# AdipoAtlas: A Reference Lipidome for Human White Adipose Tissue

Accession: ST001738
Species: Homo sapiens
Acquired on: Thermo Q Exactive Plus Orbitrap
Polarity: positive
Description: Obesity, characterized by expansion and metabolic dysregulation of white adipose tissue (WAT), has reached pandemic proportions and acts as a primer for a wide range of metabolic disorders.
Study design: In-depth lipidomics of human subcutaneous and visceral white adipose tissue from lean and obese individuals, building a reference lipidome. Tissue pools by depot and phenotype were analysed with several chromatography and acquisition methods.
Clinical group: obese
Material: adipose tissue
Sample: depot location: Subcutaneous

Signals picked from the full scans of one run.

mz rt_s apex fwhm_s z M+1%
826.573 394 1.6e6 5 1 50
890.585 394 1.3e6 8 1 55
739.544 394 7.3e5 6 - -
816.647 394 6.5e5 8 1 57
730.574 394 6.1e5 6 1 62
728.559 394 5.8e5 4 1 42
196.648 394 5.5e5 6 2 30
799.640 394 5.4e5 8 - -
803.558 394 4.6e5 3 - -
884.568 394 4.6e5 5 1 77
799.101 394 4.2e5 7 2 133
802.632 394 3.4e5 6 1 39
807.084 394 3.3e5 6 - -
196.899 394 2.5e5 6 - -
817.574 394 2.5e5 6 - -
196.144 394 2.4e5 6 - -
760.506 394 2.2e5 8 - -
412.777 395 1.6e6 6 2 42
177.981 395 6.7e5 20 - -
214.085 395 4.6e5 6 - -
754.575 395 3.8e5 7 - -
794.060 395 2.5e5 5 - -
1189.882 395 2.2e5 5 2 118
1187.865 396 3.1e5 3 2 164
414.287 396 2.5e5 5 - -
223.096 396 2.4e5 16 - -
738.540 396 1.8e6 6 - -
794.566 396 1.7e6 6 2 48
795.573 396 1.7e6 5 2 67
165.051 396 1.2e6 4 1 16
812.602 396 7.9e5 4 - -
784.078 396 7.3e5 5 - -
786.551 396 5.0e5 6 - -
714.542 396 3.7e5 7 - -
1174.354 396 3.6e5 5 2 97
800.652 396 3.3e5 6 1 54
755.578 396 3.3e5 8 - -
844.653 396 2.5e5 5 - -
777.507 396 2.3e5 9 - -
780.589 396 2.2e5 3 - -
1166.357 396 2.1e5 6 1 60
793.067 397 5.5e5 5 - -
791.557 397 4.3e5 3 2 102
1188.872 397 3.9e5 4 - -
202.000 397 3.2e5 20 - -
803.053 397 2.2e5 8 - -
785.085 397 1.0e6 4 1 42
400.271 397 8.1e5 6 - -
563.403 397 2.2e5 5 - -
799.544 398 1.9e6 7 - -
783.068 398 1.2e6 6 - -
864.570 398 1.0e6 7 1 43
798.637 398 8.7e5 7 - -
858.552 398 5.1e5 7 - -
1163.864 398 3.6e5 5 2 95
788.037 398 2.5e5 6 - -
790.552 398 2.3e5 4 - -
569.045 398 2.3e5 7 - -
190.144 398 7.0e5 4 - -
1160.841 398 4.1e5 5 2 179
452.278 398 3.9e5 4 - -
554.035 398 2.5e5 9 - -
819.553 398 2.2e5 5 - -
781.051 399 5.1e5 7 - -
497.307 399 3.3e5 6 - -
770.569 399 2.0e6 8 2 75
398.762 399 1.4e6 10 2 52
862.554 399 7.0e5 7 - -
856.537 399 6.5e5 4 1 41
190.395 399 3.9e5 6 - -
773.080 399 3.8e5 7 - -
779.582 399 3.4e5 8 - -
818.638 399 2.6e5 9 - -
1164.872 399 2.5e5 5 - -
789.544 399 2.3e5 5 - -
1149.347 399 2.2e5 9 2 198
399.770 400 1.8e6 8 1 13
782.060 400 1.1e6 5 - -
778.551 400 9.1e5 5 2 110
531.325 400 8.5e5 5 - -
763.492 400 6.8e5 15 - -
777.543 400 6.0e5 6 2 98
189.891 400 3.8e5 6 - -
800.545 400 3.8e5 8 - -
553.701 400 3.7e5 5 - -
1147.873 400 2.9e5 4 - -
784.570 400 1.6e6 4 - -
759.536 400 8.1e5 4 - -
189.640 400 7.2e5 7 - -
792.569 400 5.7e5 10 - -
1158.869 400 3.3e5 4 - -
1157.358 400 2.8e5 3 1 114
1159.843 400 2.6e5 3 2 123
759.901 400 2.5e5 7 - -
1158.335 400 2.3e5 5 2 148
778.534 401 1.3e6 7 1 43
761.624 401 6.1e5 7 - -
184.073 401 2.4e6 12 1 10
774.638 401 2.1e6 5 1 45
704.558 401 1.6e6 5 1 34
758.540 401 1.4e6 8 1 42
768.551 401 1.3e6 9 - -
496.806 401 1.1e6 36 - -
768.089 401 8.6e5 5 1 37
531.827 401 7.0e5 4 - -
808.521 401 6.6e5 7 - -
778.073 401 5.8e5 6 2 108
774.587 401 4.7e5 5 - -
766.536 401 4.1e5 4 - -
863.557 401 4.1e5 8 - -
188.401 401 3.9e5 5 - -
780.084 401 3.7e5 5 - -
767.542 401 3.6e5 6 - -
859.555 401 3.2e5 7 - -
751.600 401 3.1e5 4 - -
765.065 401 2.6e5 3 - -
802.667 401 2.6e5 3 - -
544.357 402 7.7e5 12 3 101
765.608 402 2.7e5 4 - -
775.067 402 2.6e5 12 2 127
215.096 402 2.2e5 7 - -
396.284 403 7.1e5 8 2 44
765.542 403 5.8e5 5 2 97
758.061 403 4.5e5 6 - -
759.069 403 4.0e5 5 - -
767.081 403 4.0e5 7 - -
857.597 403 3.4e5 8 - -
392.780 403 3.4e5 8 - -
764.496 403 3.1e5 20 - -
836.538 403 2.8e5 5 - -
478.329 403 2.7e5 8 - -
745.557 403 1.7e6 6 - -
770.509 403 1.1e6 5 1 39
769.557 403 9.8e5 11 2 65
712.525 403 6.7e5 6 1 48
385.754 403 6.3e5 8 2 75
764.535 403 4.2e5 6 - -
755.082 403 3.4e5 3 2 66
183.136 403 3.2e5 5 - -
688.527 403 2.8e5 3 - -
170.027 403 2.5e5 15 - -
851.580 403 2.5e5 6 - -
857.563 403 2.3e5 6 - -
1136.337 403 2.2e5 6 - -
830.520 403 2.2e5 4 - -
807.518 404 1.1e6 11 - -
214.084 404 4.3e5 11 - -
752.535 404 3.3e5 5 2 96
740.521 404 3.0e5 4 - -
768.043 404 2.5e5 6 - -
772.525 404 9.8e5 9 1 51
752.520 404 8.1e5 5 1 53
769.052 404 5.9e5 4 - -
391.772 404 3.9e5 8 - -
766.073 404 3.3e5 7 - -
800.022 404 2.9e5 8 - -
323.181 404 2.5e5 6 - -
718.539 405 1.6e6 6 1 45
158.973 405 1.4e6 4 - -
183.640 405 3.1e5 6 - -
214.084 405 4.8e5 8 - -
756.045 405 3.6e5 8 - -
387.264 405 3.1e5 3 - -
763.065 405 3.1e5 8 2 74
746.060 405 2.7e5 5 - -
430.228 406 4.9e5 6 - -
757.053 406 3.1e5 8 - -
487.791 406 2.4e5 6 - -
214.084 406 4.2e5 7 - -
745.054 406 3.1e5 6 - -
158.012 407 2.1e6 4 - -
291.075 407 8.3e5 6 1 13
386.762 407 6.1e5 8 - -
734.535 407 5.6e5 4 - -
207.123 407 3.4e5 6 - -
487.299 407 3.1e5 7 2 47
762.062 407 2.5e5 3 - -
741.527 407 2.4e5 5 - -
496.304 407 1.7e6 36 1 23
748.623 407 1.5e6 6 1 53
742.536 407 1.2e6 6 1 49
291.084 407 1.1e6 5 - -
830.033 407 6.2e5 10 - -
838.555 407 4.8e5 8 1 46
743.037 407 3.5e5 3 - -
832.537 407 3.4e5 9 - -
799.521 407 3.4e5 9 - -
235.118 407 3.4e5 7 - -
407.275 407 2.8e5 5 - -
297.092 408 1.9e6 8 1 15
298.186 408 1.1e6 6 1 16
734.604 408 5.7e5 8 - -
744.494 408 5.0e5 7 - -
313.066 408 4.2e5 9 - -
509.804 408 2.8e5 7 - -
379.095 408 2.6e5 5 - -
351.096 408 2.4e5 5 - -
158.154 408 7.3e5 22 - -
159.970 409 2.4e6 11 - -
158.973 409 1.8e6 5 - -
